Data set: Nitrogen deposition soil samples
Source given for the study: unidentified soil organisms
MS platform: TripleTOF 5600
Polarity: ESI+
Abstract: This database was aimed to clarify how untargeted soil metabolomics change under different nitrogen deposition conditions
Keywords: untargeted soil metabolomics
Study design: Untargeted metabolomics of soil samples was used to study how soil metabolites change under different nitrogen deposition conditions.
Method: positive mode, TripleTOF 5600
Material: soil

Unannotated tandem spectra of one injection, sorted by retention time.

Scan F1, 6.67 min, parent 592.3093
423.1715 (23)
385.2325 (22)
321.1067 (27)
296.2636 (32)
295.2410 (32)
295.2337 (13)
294.2347 (58)
293.1334 (96)
279.2344 (25)
277.2266 (19)
276.2327 (19)
209.0861 (100)
191.0720 (57)
181.0865 (20)
170.1146 (15)
147.1161 (18)
123.1223 (25)
121.1039 (19)

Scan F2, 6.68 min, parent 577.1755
577.1699 (65)
549.2136 (8)
549.1868 (33)
549.1572 (12)
546.1564 (24)
545.1396 (16)
534.1537 (100)
518.1717 (10)
517.1545 (14)
506.1363 (5)
490.1603 (15)
488.1570 (3)
324.1300 (9)
323.1245 (3)
264.2369 (3)
107.0457 (3)
81.0677 (3)
69.0346 (4)

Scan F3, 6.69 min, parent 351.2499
291.1818 (100)
167.0388 (8)
93.0709 (9)
91.0563 (9)
81.0735 (31)
67.0599 (23)
57.0346 (5)

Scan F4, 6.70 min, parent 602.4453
602.4420 (100)
585.4271 (37)
584.4141 (10)
334.2375 (58)
334.2127 (30)
307.1594 (45)
305.2308 (18)
292.1985 (16)
291.2646 (7)
291.1960 (21)
265.1623 (10)
215.1988 (13)
177.1189 (5)
133.0855 (19)
127.1496 (7)
89.0617 (16)
85.1062 (4)
71.0916 (9)

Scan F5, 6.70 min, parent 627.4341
359.2230 (23)
359.2042 (23)
358.0968 (23)
334.2181 (22)
332.2296 (73)
332.2118 (76)
330.1774 (80)
330.1584 (22)
316.2868 (21)
316.2137 (28)
313.1859 (28)
307.1524 (21)
297.2579 (31)
281.2709 (47)
280.2595 (100)
279.2303 (27)
278.2434 (20)
175.1544 (21)

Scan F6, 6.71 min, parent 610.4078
355.0901 (7)
355.0664 (56)
325.1229 (14)
296.2657 (16)
296.2570 (25)
281.0547 (29)
280.2653 (100)
279.2324 (19)
266.9948 (25)
263.2335 (9)
261.2151 (12)
245.2234 (21)
243.2046 (9)
221.0883 (11)
147.1090 (9)
135.1167 (9)
123.1228 (15)
73.0482 (10)

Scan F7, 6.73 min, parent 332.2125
332.2100 (27)
291.1798 (100)
279.2312 (59)
261.2327 (43)
207.0497 (25)
179.0980 (16)
146.0669 (21)
133.0651 (7)
131.0896 (7)
95.0872 (49)
91.0532 (22)
81.0724 (8)
77.0399 (5)
67.0553 (7)
57.0714 (4)

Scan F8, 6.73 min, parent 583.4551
316.2276 (13)
313.1857 (5)
297.2502 (49)
280.2652 (48)
279.2525 (9)
279.2313 (100)
263.2417 (9)
261.2194 (14)
251.2004 (16)
251.1917 (7)
243.1992 (11)
181.1225 (11)
163.1098 (7)
155.1100 (5)
135.0846 (15)
109.0987 (6)
95.0912 (8)
67.0568 (7)

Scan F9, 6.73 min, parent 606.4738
588.4174 (27)
338.2631 (41)
338.2379 (38)
337.2403 (100)
321.2381 (34)
320.2591 (13)
320.2338 (13)
318.2339 (20)
296.2552 (39)
294.2296 (26)
292.1897 (90)
291.1942 (45)
291.1612 (99)
279.2270 (60)
145.1023 (5)
109.1020 (4)
95.0829 (4)

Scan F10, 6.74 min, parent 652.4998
634.5176 (18)
634.4520 (62)
355.3316 (17)
355.2052 (33)
339.2552 (23)
338.2678 (45)
338.2395 (15)
338.2266 (32)
336.2273 (37)
320.2578 (20)
318.2398 (22)
307.1555 (15)
297.2641 (39)
296.2579 (100)
294.2478 (18)
280.2554 (18)
279.2298 (32)
149.1380 (17)

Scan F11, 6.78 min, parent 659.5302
659.5276 (25)
391.2406 (8)
364.2791 (100)
364.2273 (8)
362.2641 (37)
362.2205 (19)
345.1570 (8)
334.2979 (8)
320.2616 (10)
319.2379 (23)
318.2355 (25)
316.2200 (10)
296.2609 (12)
280.2739 (20)
263.2416 (36)
163.0772 (9)
151.1108 (7)
105.0774 (10)

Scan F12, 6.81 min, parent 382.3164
365.2891 (2)
364.2181 (32)
336.2266 (14)
336.1912 (3)
334.2043 (5)
318.2092 (100)
316.1927 (23)
302.1454 (2)
236.1313 (2)
215.1959 (1)
175.0403 (1)
133.0849 (2)
89.0632 (3)
84.9639 (2)
81.0715 (2)

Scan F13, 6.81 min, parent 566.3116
566.3076 (27)
297.2592 (7)
296.2538 (10)
280.2640 (100)
279.2267 (2)
269.1328 (25)
263.2332 (24)
251.1914 (9)
245.2322 (4)
179.1822 (2)
163.0738 (22)
147.0825 (19)
145.0661 (3)
133.0626 (8)
123.1191 (5)
121.1064 (6)
107.0894 (6)
107.0508 (9)

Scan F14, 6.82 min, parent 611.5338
356.0739 (11)
319.2415 (9)
318.2431 (100)
317.2269 (10)
316.3257 (7)
316.2228 (87)
298.2628 (3)
297.2672 (17)
296.2601 (6)
281.2657 (23)
280.2629 (67)
263.2386 (29)
245.2270 (15)
224.2072 (4)
221.2235 (6)
165.1623 (4)
109.1006 (6)
81.0710 (4)

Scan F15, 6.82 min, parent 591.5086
320.2543 (2)
296.2594 (100)
294.2464 (12)
279.2333 (46)
278.2467 (3)
277.2209 (3)
261.2204 (4)
251.2397 (2)
243.2123 (3)
209.1567 (2)
181.1642 (2)
173.1302 (2)
149.1327 (1)
147.1164 (1)
123.1182 (2)
109.1018 (3)
95.0857 (5)
81.0706 (3)

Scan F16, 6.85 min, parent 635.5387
338.2699 (27)
338.2524 (4)
338.2180 (4)
337.2329 (14)
321.2570 (34)
320.2585 (100)
320.2346 (7)
319.2413 (14)
318.2465 (11)
303.2330 (9)
303.2185 (8)
297.2688 (8)
293.2468 (7)
280.2631 (58)
275.2334 (5)
263.2349 (6)
242.2454 (5)
81.0697 (6)

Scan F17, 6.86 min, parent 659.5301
641.5037 (8)
613.4905 (20)
606.3945 (10)
364.2780 (73)
364.2486 (6)
363.2738 (11)
363.2388 (19)
362.2663 (100)
362.2058 (9)
361.2558 (18)
345.1581 (11)
321.2643 (6)
320.2470 (8)
318.3003 (7)
318.2404 (45)
316.2273 (7)
309.1939 (7)
280.2602 (20)

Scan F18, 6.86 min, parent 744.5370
727.4261 (3)
595.4015 (12)
449.2993 (4)
447.2564 (14)
447.2381 (14)
446.1582 (4)
433.3333 (15)
415.3117 (8)
399.2400 (8)
320.2565 (12)
318.2373 (7)
298.2771 (4)
280.2619 (100)
267.2002 (4)
263.2384 (22)
245.2358 (9)
147.0776 (3)
133.0685 (4)

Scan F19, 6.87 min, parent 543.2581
490.3960 (12)
339.1235 (20)
321.2496 (12)
320.2551 (13)
311.1241 (13)
307.1125 (10)
307.0958 (25)
279.1217 (100)
215.0699 (13)
195.0713 (7)
179.0684 (43)
178.0627 (9)
177.0520 (15)
172.0535 (8)
161.0588 (31)
151.0387 (31)
147.0440 (24)
133.0649 (11)

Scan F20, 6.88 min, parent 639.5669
344.2574 (14)
342.3054 (100)
326.3223 (14)
324.2891 (75)
320.2641 (12)
307.2632 (67)
306.2825 (23)
297.2571 (28)
296.2579 (85)
294.2466 (18)
292.2235 (21)
289.2525 (21)
280.2634 (53)
279.2312 (16)
263.2415 (34)
261.2206 (20)
170.1490 (13)
133.1047 (19)

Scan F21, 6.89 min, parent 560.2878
542.2335 (4)
441.2037 (25)
409.1620 (21)
339.1281 (39)
318.2385 (17)
279.1235 (100)
263.2394 (6)
263.1340 (11)
245.2244 (8)
215.0759 (23)
179.0680 (33)
178.0609 (7)
161.0594 (17)
151.0362 (6)
147.0415 (6)
135.0795 (6)
109.1013 (16)
91.0593 (5)

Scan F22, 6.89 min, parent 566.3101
297.2648 (13)
287.1222 (13)
280.2638 (100)
279.2361 (46)
263.2360 (28)
189.0942 (17)
187.0757 (10)
165.0893 (24)
163.0832 (21)
163.0725 (40)
159.1129 (9)
147.0795 (24)
145.0651 (12)
133.0657 (32)
119.0870 (12)
119.0548 (16)
107.0489 (18)
105.0759 (11)

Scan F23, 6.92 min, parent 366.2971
366.2935 (100)
348.2269 (16)
318.2063 (4)
302.2277 (36)
133.0654 (31)
107.0492 (2)
105.0739 (6)

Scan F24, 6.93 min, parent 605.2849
605.2886 (26)
507.1935 (24)
489.2065 (43)
489.1829 (22)
471.1886 (23)
425.3442 (18)
343.1690 (49)
337.2439 (15)
327.1457 (52)
318.2478 (27)
310.1738 (25)
309.1408 (15)
245.1032 (89)
243.1199 (16)
227.0907 (81)
209.0850 (25)
127.0417 (25)
83.0502 (100)

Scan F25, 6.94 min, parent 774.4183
774.4165 (100)
739.4467 (22)
715.3643 (11)
512.2983 (5)
493.3010 (18)
381.1502 (16)
367.1462 (16)
307.1291 (14)
280.2652 (14)
237.1092 (9)
223.1339 (18)
189.0944 (8)
163.0749 (3)
147.0854 (5)
145.0642 (17)
133.0657 (7)
121.0651 (3)
117.0892 (10)

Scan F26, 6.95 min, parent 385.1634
329.1010 (54)
258.0559 (18)
250.0231 (6)
193.0535 (44)
177.0502 (5)
153.0570 (5)
137.0591 (100)
121.0598 (16)
119.0818 (8)
95.0870 (4)
91.0579 (11)
90.0894 (7)

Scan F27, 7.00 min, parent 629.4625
334.2144 (100)
319.2378 (4)
318.2690 (6)
318.2473 (2)
318.2335 (10)
296.2689 (6)
279.2354 (31)
261.2195 (11)
153.1314 (4)
135.1244 (6)
127.1122 (5)
109.0984 (1)
95.0878 (3)

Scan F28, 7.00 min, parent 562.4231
545.2847 (29)
545.2610 (69)
544.4282 (8)
491.3264 (8)
318.2379 (13)
296.2576 (100)
279.2327 (55)
267.1703 (35)
211.1066 (29)
189.0933 (5)
177.0907 (5)
173.0821 (48)
159.1156 (9)
155.0701 (6)
155.0482 (13)
127.1148 (9)
121.1025 (6)
98.9857 (31)

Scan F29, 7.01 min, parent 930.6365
635.4047 (17)
635.3695 (4)
635.2733 (5)
453.3387 (18)
435.3198 (7)
409.3097 (10)
297.2612 (5)
296.2595 (100)
279.2338 (13)
279.2190 (2)
261.2314 (5)
169.1254 (3)
127.1122 (10)

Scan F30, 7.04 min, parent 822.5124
805.3083 (18)
425.1945 (67)
425.1741 (13)
345.1610 (4)
323.1291 (93)
296.2604 (100)
291.0992 (48)
279.2273 (43)
263.1067 (14)
161.0586 (19)
137.0615 (19)

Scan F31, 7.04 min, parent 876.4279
876.4302 (100)
557.2393 (6)
449.3172 (2)
323.1225 (6)
318.2270 (4)
296.2605 (16)
107.0534 (1)

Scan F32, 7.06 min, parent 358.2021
341.1140 (2)
341.0948 (12)
323.2614 (8)
305.2516 (2)
149.0272 (10)
121.1035 (7)
109.0997 (2)
97.1036 (5)
95.0883 (6)
91.0584 (8)
81.0753 (2)
80.0505 (100)
60.0844 (2)
55.0600 (3)
46.0707 (3)

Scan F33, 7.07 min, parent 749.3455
749.3381 (100)
741.3229 (16)
689.2927 (6)
671.2777 (11)
585.2679 (7)
517.2266 (10)
517.2057 (7)
499.2219 (31)
431.2022 (9)
413.2021 (12)
413.1714 (12)
345.1462 (34)
327.1383 (29)
259.1272 (12)
241.1053 (34)
173.0817 (4)
155.0690 (90)
69.0352 (36)

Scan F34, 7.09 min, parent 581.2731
581.2666 (100)
479.2099 (4)
393.1732 (2)
323.1219 (3)
317.1281 (7)
296.2597 (3)
291.0992 (9)
285.1096 (3)
263.1405 (2)
193.0850 (80)
165.0876 (3)
163.0746 (15)
161.0587 (23)
137.0565 (2)
133.0642 (7)
131.0490 (5)
105.0689 (3)
103.0556 (2)

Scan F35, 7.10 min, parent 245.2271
245.2303 (100)
175.1527 (24)
161.1320 (68)
147.1133 (70)
133.0993 (50)
121.0980 (22)
119.0833 (54)
113.9604 (42)
107.0811 (24)
105.0709 (55)
95.0839 (33)
93.0685 (80)
91.0551 (100)
81.0694 (61)
79.0544 (95)
77.0381 (33)
72.9382 (27)
67.0544 (47)

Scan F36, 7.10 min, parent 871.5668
576.3474 (10)
576.3149 (22)
527.2629 (4)
457.2191 (33)
425.1980 (24)
393.1670 (6)
323.1322 (23)
296.2578 (100)
295.1573 (11)
291.1049 (9)
279.2302 (11)
261.2267 (7)
199.0747 (5)
193.0864 (32)
183.1378 (6)
179.0711 (5)
161.0609 (14)
141.1284 (4)

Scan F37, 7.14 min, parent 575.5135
559.3798 (10)
457.2207 (13)
425.1957 (25)
393.1676 (20)
323.1283 (36)
296.2589 (73)
291.1056 (29)
280.2627 (14)
279.2323 (35)
263.1256 (11)
261.2171 (8)
199.0747 (8)
193.0856 (100)
179.0698 (25)
163.0765 (13)
161.0592 (42)
131.0480 (8)
105.0724 (8)

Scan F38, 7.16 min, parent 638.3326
620.4620 (6)
343.2432 (20)
342.3396 (8)
341.3154 (42)
341.0903 (12)
334.2175 (9)
323.2698 (8)
323.1216 (6)
318.2370 (20)
298.2704 (24)
297.2683 (60)
296.2582 (100)
291.1064 (8)
280.2614 (19)
279.2306 (37)
262.2159 (9)
193.0875 (14)
80.0504 (78)

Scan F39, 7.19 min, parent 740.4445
705.5220 (4)
705.3794 (9)
669.4008 (3)
446.2058 (3)
445.2369 (2)
443.1942 (3)
318.2886 (8)
318.2398 (100)
317.2174 (10)

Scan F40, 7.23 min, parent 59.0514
59.0505 (13)
53.0052 (2)
44.0301 (7)
43.0212 (100)
42.0139 (21)
41.0473 (5)
41.0429 (2)
41.0403 (2)

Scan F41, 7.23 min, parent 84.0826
57.9362 (10)
53.0031 (1)
43.0582 (16)
42.0378 (100)
41.0510 (2)
41.0429 (15)

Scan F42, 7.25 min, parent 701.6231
701.6275 (44)
683.5859 (34)
665.6058 (100)
665.5826 (38)
406.2888 (31)
401.3572 (52)
384.3281 (91)
296.2542 (3)
131.0849 (12)
105.0707 (2)

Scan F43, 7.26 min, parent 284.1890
239.1484 (80)
133.0826 (59)
69.0670 (100)
67.0559 (28)
57.0714 (52)
45.0397 (17)

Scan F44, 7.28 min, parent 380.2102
380.2063 (23)
352.2253 (6)
334.2109 (100)
233.1213 (14)
206.0841 (10)
189.0910 (9)
84.9609 (5)
82.9813 (3)
80.0488 (11)

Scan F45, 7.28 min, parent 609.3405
609.3374 (100)
434.3026 (1)
320.2522 (1)
320.2439 (1)
313.2419 (1)
297.2621 (15)
296.2595 (18)
280.2631 (1)
280.2426 (2)
279.2308 (4)
261.2299 (1)
243.2121 (1)
233.2279 (1)
177.1243 (2)
147.1141 (1)
127.1131 (1)

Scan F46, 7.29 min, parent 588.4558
320.2623 (7)
320.2484 (4)
318.2409 (100)
305.1127 (15)
279.1594 (7)
264.1783 (18)
263.1588 (5)
207.0941 (6)
178.1270 (3)
177.1258 (16)
121.0651 (5)
87.0448 (8)

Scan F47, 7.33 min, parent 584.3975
390.3654 (15)
320.2592 (7)
297.2550 (10)
287.3018 (10)
284.1932 (100)
277.2241 (10)
245.0940 (9)
95.0843 (2)

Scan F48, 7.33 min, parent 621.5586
334.2413 (2)
324.2899 (17)
308.2977 (24)
296.2644 (100)
293.2154 (9)
291.2765 (9)
279.2491 (7)
279.2263 (22)
261.2215 (20)
255.1681 (5)
243.2158 (5)
233.2262 (10)
149.1298 (4)
137.1348 (4)
119.0849 (6)
109.1034 (5)
99.0789 (2)
95.0859 (3)

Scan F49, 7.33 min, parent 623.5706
328.3158 (50)
327.1803 (4)
326.3174 (25)
310.3091 (32)
308.2963 (100)
298.2696 (55)
296.2501 (32)
281.2499 (42)
280.2744 (8)
280.2590 (4)
273.2534 (15)
263.2346 (24)
245.2252 (13)
198.1839 (10)
153.1243 (6)
143.1024 (14)
119.0887 (12)
86.0613 (4)

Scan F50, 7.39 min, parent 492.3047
307.1530 (12)
277.1201 (23)
209.1133 (15)
207.0971 (13)
195.0357 (100)
189.0906 (17)
177.0901 (19)
171.0841 (29)
163.0751 (96)
159.0794 (24)
147.0824 (15)
145.0654 (62)
133.0656 (69)
131.0490 (14)
121.0671 (17)
116.9700 (26)
107.0508 (60)
105.0705 (20)

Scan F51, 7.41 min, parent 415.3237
271.2075 (100)
253.1918 (75)
211.1392 (6)
171.1183 (26)
159.1126 (7)
157.1046 (31)
151.1119 (5)
147.1160 (23)
145.1051 (11)
133.1011 (7)
121.1039 (22)
118.1248 (9)
107.0875 (7)
105.0700 (4)
81.0732 (5)
69.0709 (10)
67.0564 (6)
55.0563 (4)

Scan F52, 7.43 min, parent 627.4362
330.2923 (36)
330.1721 (67)
298.2693 (100)
296.2627 (24)
282.2682 (24)
281.2464 (39)
280.2666 (55)
280.2524 (17)
263.2354 (26)
245.2260 (19)
189.0878 (3)
176.1525 (8)
133.0643 (9)
97.1026 (2)
74.0620 (3)

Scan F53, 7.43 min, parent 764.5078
747.5498 (14)
723.4412 (4)
467.2694 (7)
439.2177 (43)
439.1877 (7)
415.3156 (10)
383.1494 (16)
318.2432 (3)
308.2967 (100)
291.2602 (13)
280.2630 (3)
273.2586 (8)
212.1953 (10)
147.1152 (6)

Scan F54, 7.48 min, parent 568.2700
568.2622 (9)
489.2394 (58)
135.1175 (3)
121.0627 (6)
105.0697 (18)
80.0500 (100)

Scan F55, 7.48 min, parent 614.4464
573.2941 (9)
573.2755 (8)
509.2756 (5)
366.1365 (4)
320.2444 (18)
319.2448 (33)
318.2712 (6)
318.2402 (100)
302.2602 (2)
299.1985 (2)
253.2142 (7)
227.2190 (3)
227.2004 (25)

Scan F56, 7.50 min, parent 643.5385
621.4390 (2)
608.4098 (2)
542.3451 (2)
348.2825 (5)
347.2798 (12)
346.2708 (100)
320.2611 (9)
320.2477 (2)
319.2435 (3)
318.2426 (22)
280.2586 (4)

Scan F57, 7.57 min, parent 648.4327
648.4410 (28)
351.3367 (15)
351.2533 (20)
325.2928 (100)
324.2922 (97)
322.2675 (39)
321.2683 (44)
320.2620 (53)
308.2903 (19)
307.2632 (33)
291.2369 (14)
273.1304 (13)
237.0780 (13)
175.0895 (11)
149.0240 (25)
131.0788 (12)
123.1219 (17)
103.0400 (11)

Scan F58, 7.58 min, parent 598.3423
557.3124 (100)
547.3784 (6)
513.3286 (18)
511.3055 (23)
493.3046 (2)
346.2758 (5)
320.2700 (16)
320.2537 (24)
300.2634 (2)
298.2818 (11)
283.2767 (3)
282.2815 (1)
281.2608 (2)
247.2253 (1)
97.0988 (3)

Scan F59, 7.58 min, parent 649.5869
353.2255 (4)
352.2705 (4)
326.2987 (6)
325.2976 (11)
324.2872 (100)
309.2739 (1)
308.2729 (2)
307.2616 (27)
280.2587 (6)
279.2769 (2)
201.1583 (3)
198.1885 (4)
181.1602 (2)
165.1325 (1)
139.1090 (3)
123.1199 (2)
95.0857 (5)
87.0447 (2)

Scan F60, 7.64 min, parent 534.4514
534.4462 (100)
348.2751 (1)
256.2646 (30)
235.1423 (2)
219.1729 (19)
173.0872 (3)
149.1340 (1)
121.1004 (2)
107.0864 (2)
80.0534 (1)

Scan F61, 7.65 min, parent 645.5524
627.4634 (1)
351.2490 (5)
349.2915 (13)
348.2889 (100)
347.2727 (9)
346.2805 (1)
320.2550 (83)
319.2272 (6)
308.2968 (3)
302.2509 (2)
263.2334 (2)

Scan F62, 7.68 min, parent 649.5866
437.3362 (6)
326.3058 (13)
325.2787 (8)
324.2898 (100)
308.3046 (2)
308.2935 (3)
307.2644 (37)
289.2512 (2)
279.2682 (2)
271.2384 (2)
195.0610 (2)
177.1599 (2)
177.0533 (5)
175.1501 (3)
141.1282 (3)
137.1324 (2)
133.1025 (3)
95.0887 (3)

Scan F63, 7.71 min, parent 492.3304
457.1885 (19)
325.1426 (49)
307.1276 (19)
295.1322 (23)
251.1060 (20)
195.0359 (14)
189.0950 (35)
171.0841 (15)
163.0754 (100)
159.0833 (34)
147.0793 (12)
145.0659 (59)
143.0887 (15)
133.0654 (52)
121.0666 (18)
107.0483 (48)
105.0696 (31)
91.0535 (11)

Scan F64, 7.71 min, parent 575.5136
324.2971 (100)
324.2676 (6)
307.2639 (49)
252.2174 (10)
153.1223 (8)
123.1228 (4)
109.1019 (5)

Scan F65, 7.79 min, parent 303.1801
285.1718 (50)
218.2032 (6)
203.0930 (40)
137.0037 (8)
121.1036 (2)
121.0130 (100)
118.9956 (20)
104.9839 (15)
104.9784 (4)
95.0883 (11)
91.0538 (4)
57.0707 (2)

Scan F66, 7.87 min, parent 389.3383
371.1755 (26)
267.9954 (100)
165.1254 (35)
163.0790 (43)
133.0678 (31)
125.1370 (15)
121.0308 (7)
105.0716 (14)
80.0521 (24)
67.0568 (22)
60.0803 (50)

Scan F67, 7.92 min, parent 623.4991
623.4934 (67)
619.4011 (100)
390.3309 (35)
346.2610 (25)
321.2322 (16)
292.2296 (91)
280.2601 (82)
193.1178 (6)
185.1348 (6)
155.1042 (17)
149.0957 (22)
133.1000 (23)
125.0941 (10)
119.0844 (10)
111.0801 (28)
109.1053 (9)
81.0699 (8)
57.0724 (10)

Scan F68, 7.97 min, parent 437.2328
437.2368 (17)
381.1687 (100)
325.0985 (7)
321.1163 (5)
313.1104 (37)
298.0828 (11)
265.0929 (7)
235.1314 (15)
215.1061 (14)
203.1848 (14)
191.1046 (71)
191.0708 (22)
175.1531 (5)
167.0702 (19)
149.0593 (35)
147.1184 (5)
81.0719 (7)
69.0716 (8)

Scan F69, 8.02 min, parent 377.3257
195.1205 (52)
173.1355 (33)
169.1003 (32)
151.1008 (8)
133.0881 (100)
119.0902 (20)
100.1148 (43)
97.0987 (18)
89.0603 (58)
85.1028 (31)
71.0875 (62)
67.0589 (5)
57.0779 (7)
57.0715 (23)
45.0442 (17)
45.0357 (8)
43.0570 (20)

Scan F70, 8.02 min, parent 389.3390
356.0799 (70)
329.1797 (67)
173.0946 (24)
163.0682 (83)
159.1207 (23)
147.0824 (11)
135.0831 (32)
133.0643 (53)
121.1024 (30)
121.0627 (41)
107.0494 (14)
93.0696 (18)
73.0489 (24)
60.0844 (100)
55.0577 (7)

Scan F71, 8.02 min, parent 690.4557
690.4656 (7)
637.4100 (35)
413.2593 (21)
323.1304 (3)
300.2331 (3)
259.1729 (100)
203.1063 (5)
109.1004 (2)
85.0305 (3)

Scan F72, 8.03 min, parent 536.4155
519.2308 (4)
519.1526 (4)
503.1172 (6)
501.3789 (100)
483.3792 (8)
427.3599 (9)
427.3405 (21)
409.3524 (4)
409.3262 (24)
353.3210 (5)
353.2994 (12)
335.2987 (4)
326.9615 (4)
307.2997 (9)
282.0468 (5)
281.0520 (17)
147.0666 (6)
135.1170 (4)

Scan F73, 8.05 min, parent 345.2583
345.2594 (30)
173.0862 (9)
156.1389 (100)
155.0685 (6)
100.0754 (42)
83.0515 (9)
57.0714 (66)
41.0402 (14)

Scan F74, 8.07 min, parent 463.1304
371.1109 (3)
371.0931 (6)
355.0707 (18)
341.0212 (5)
297.0989 (3)
297.0861 (3)
297.0678 (4)
281.0525 (100)
267.0024 (16)
265.0246 (11)
265.0076 (6)
248.9854 (2)
225.0403 (4)
223.0619 (47)
207.0324 (54)
149.0437 (6)
147.0660 (3)
73.0469 (4)
